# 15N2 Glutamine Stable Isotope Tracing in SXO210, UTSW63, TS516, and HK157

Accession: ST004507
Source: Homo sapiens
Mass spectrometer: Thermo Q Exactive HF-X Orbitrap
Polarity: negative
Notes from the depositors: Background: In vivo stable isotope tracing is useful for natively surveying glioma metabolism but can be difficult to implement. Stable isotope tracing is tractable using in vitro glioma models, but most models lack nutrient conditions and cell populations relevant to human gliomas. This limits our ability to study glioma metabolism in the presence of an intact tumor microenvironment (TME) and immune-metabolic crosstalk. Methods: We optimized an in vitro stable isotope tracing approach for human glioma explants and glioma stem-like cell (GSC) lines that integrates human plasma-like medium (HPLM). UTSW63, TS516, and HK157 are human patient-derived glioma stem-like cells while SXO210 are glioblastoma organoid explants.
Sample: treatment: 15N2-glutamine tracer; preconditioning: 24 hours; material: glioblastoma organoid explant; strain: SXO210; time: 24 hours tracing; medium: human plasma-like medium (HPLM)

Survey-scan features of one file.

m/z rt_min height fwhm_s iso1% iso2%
311.169 1.15 2.5e7 11 18 5
339.200 1.15 2.4e7 11 20 5
265.148 1.15 2.0e7 11 11 4
163.061 1.15 9.7e6 6 - -
297.153 1.15 9.3e6 11 17 5
121.029 1.15 9.2e6 16 - -
293.179 1.15 7.9e6 8 12 5
473.282 1.15 2.5e6 12 33 -
116.928 1.15 2.3e6 156 - -
255.308 1.15 1.8e6 5 19 -
321.210 1.15 1.8e6 11 13 -
87.045 1.15 1.6e6 63 - -
255.224 1.15 1.4e6 7 - -
309.174 1.15 1.2e6 7 - -
223.028 1.15 1.2e6 18 - -
164.061 1.15 1.1e6 32 - -
91.022 1.15 9.8e5 26 - -
277.184 1.15 9.6e5 8 - -
421.226 1.15 9.4e5 10 30 -
194.905 1.15 8.0e5 5 - -
254.249 1.15 7.6e5 9 - -
279.233 1.17 7.2e6 14 20 5
101.061 1.17 6.5e6 8 5 -
269.248 1.17 3.8e6 12 17 -
187.097 1.17 1.1e6 12 - -
309.280 1.17 9.3e5 10 - -
277.217 1.17 7.8e5 12 - -
255.233 1.18 1.9e8 16 17 1
171.103 1.18 1.8e6 14 - -
297.243 1.18 1.5e6 15 - -
225.248 1.18 7.9e5 11 - -
105.960 1.20 5.9e6 9 - -
236.096 1.20 4.5e6 11 - -
241.217 1.20 3.7e6 16 17 -
346.033 1.20 2.0e6 11 14 -
283.177 1.20 9.7e5 7 - -
746.513 1.20 9.6e5 22 60 -
211.134 1.20 8.6e5 15 - -
249.153 1.20 7.7e5 11 - -
227.202 1.22 9.6e6 7 14 -
